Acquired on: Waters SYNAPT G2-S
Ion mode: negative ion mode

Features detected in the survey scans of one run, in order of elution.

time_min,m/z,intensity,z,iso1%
18.17,311.150,2.4e2,-,-
18.17,395.388,2.4e2,-,-
18.17,136.862,2.2e2,-,-
18.17,397.159,2.2e2,-,-
18.22,341.269,2.5e2,-,-
18.22,298.245,2.3e2,-,-
18.22,172.942,2.2e2,-,-
18.22,181.051,2.2e2,-,-
18.22,157.900,2.1e2,-,-
18.22,225.112,2.1e2,-,-
18.27,179.037,2.1e2,-,-
18.27,157.930,2.0e2,-,-
18.27,178.858,2.0e2,-,-
18.27,359.261,1.9e2,-,-
18.33,323.221,2.2e2,-,-
18.33,238.072,2.2e2,-,-
18.33,499.363,2.1e2,-,-
18.33,119.947,1.9e2,-,-
18.40,209.154,2.6e2,-,-
18.40,471.160,2.5e2,-,-
18.40,299.187,2.5e2,-,-
18.40,351.183,2.4e2,-,-
18.40,367.213,2.4e2,-,-
18.40,476.156,2.3e2,-,-
18.40,261.037,2.2e2,-,-
18.40,1064.648,1.9e2,-,-
18.45,290.061,2.6e2,-,-
18.45,616.351,2.5e2,-,-
18.45,696.549,2.4e2,-,-
18.45,189.888,2.3e2,-,-
18.45,299.222,2.3e2,-,-
18.45,201.113,2.3e2,-,-
18.50,332.921,2.6e2,-,-
18.50,336.228,2.6e2,-,-
18.50,207.103,2.4e2,-,-
18.50,92.928,2.2e2,-,-
18.50,467.410,2.2e2,-,-
18.50,211.134,2.1e2,-,-
18.56,251.129,2.6e2,-,-
18.56,397.160,2.5e2,-,-
18.56,287.222,2.5e2,-,-
18.56,439.378,2.4e2,-,-
18.56,117.920,2.4e2,-,-
18.56,185.081,2.3e2,-,-
18.56,278.964,2.2e2,-,-
18.56,331.192,2.1e2,-,-
18.56,356.914,2.1e2,-,-
18.56,355.286,2.0e2,-,-
18.61,585.364,2.6e2,-,-
18.61,138.027,2.4e2,-,-
18.61,481.331,2.2e2,-,-
18.61,772.485,1.7e2,-,-
18.66,365.235,2.3e2,-,-
18.66,215.128,2.3e2,-,-
18.66,169.086,2.3e2,-,-
18.66,243.160,2.2e2,-,-
18.66,161.003,2.1e2,-,-
18.66,209.080,2.1e2,-,-
18.66,383.205,2.0e2,-,-
18.66,461.158,1.8e2,-,-
18.71,511.147,2.7e2,-,-
18.71,283.153,2.5e2,-,-
18.71,725.509,2.1e2,-,-
18.71,459.325,2.0e2,-,-
18.71,239.093,2.0e2,-,-
18.71,195.027,2.0e2,-,-
18.76,571.347,2.4e2,-,-
18.76,213.113,2.3e2,-,-
18.76,384.192,2.2e2,-,-
18.76,322.213,2.2e2,-,-
18.76,364.877,2.2e2,-,-
18.76,399.274,2.1e2,-,-
18.76,669.455,1.8e2,-,-
18.76,182.860,1.7e2,-,-
18.81,210.077,2.8e2,-,-
18.81,172.942,2.7e2,-,-
18.81,333.937,2.7e2,-,-
18.81,610.560,2.5e2,-,-
18.81,365.198,2.2e2,-,-
18.81,327.933,2.0e2,-,-
18.81,211.061,1.9e2,-,-
18.89,473.157,2.7e2,-,-
18.89,1063.648,2.6e2,-,-
18.89,473.311,2.6e2,-,-
18.89,352.286,2.6e2,-,-
18.89,130.993,2.4e2,-,-
18.89,315.192,2.3e2,-,-
18.89,325.145,2.2e2,-,-
18.89,216.936,2.2e2,-,-
18.89,177.860,2.1e2,-,-
18.89,187.134,2.0e2,-,-
18.94,568.838,2.3e2,-,-
18.94,505.353,2.1e2,-,-
18.94,145.050,2.1e2,-,-
18.94,768.704,1.6e2,-,-
18.99,636.827,2.4e2,-,-
18.99,143.952,2.4e2,-,-
18.99,988.796,2.3e2,-,-
18.99,176.859,1.8e2,-,-
19.04,251.164,2.7e2,-,-
19.04,485.347,2.7e2,-,-
19.04,178.858,2.4e2,-,-
19.04,879.667,2.2e2,-,-
19.09,362.197,2.7e2,-,-
19.09,92.928,2.5e2,-,-
19.09,144.045,2.2e2,-,-
19.09,141.002,2.1e2,-,-
19.09,279.124,2.0e2,-,-
19.09,238.071,2.0e2,-,-
19.14,275.168,2.7e2,-,-
19.14,117.927,2.7e2,-,-
19.14,263.129,2.6e2,-,-
19.14,737.592,2.5e2,-,-
19.19,640.451,2.2e2,-,-
19.24,474.159,2.2e2,-,-
19.29,526.854,2.8e2,-,-
19.29,299.918,2.7e2,-,-
19.29,594.843,2.5e2,-,-
19.29,730.816,2.4e2,-,-
19.29,714.841,2.2e2,-,-
19.29,236.930,2.2e2,-,-
19.29,782.826,2.0e2,-,-
19.29,533.290,2.0e2,-,-
19.37,662.830,2.8e2,-,-
19.37,458.868,2.7e2,-,-
19.37,512.876,2.4e2,-,-
19.42,376.903,2.8e2,-,-
19.42,488.893,1.6e2,-,-
19.47,582.878,2.4e2,-,-
19.47,187.082,2.1e2,-,-
19.52,115.989,2.0e2,-,-
19.52,420.904,1.9e2,-,-
19.52,475.173,1.5e2,-,-
19.57,951.676,2.3e2,-,-
19.62,364.118,1.6e2,-,-
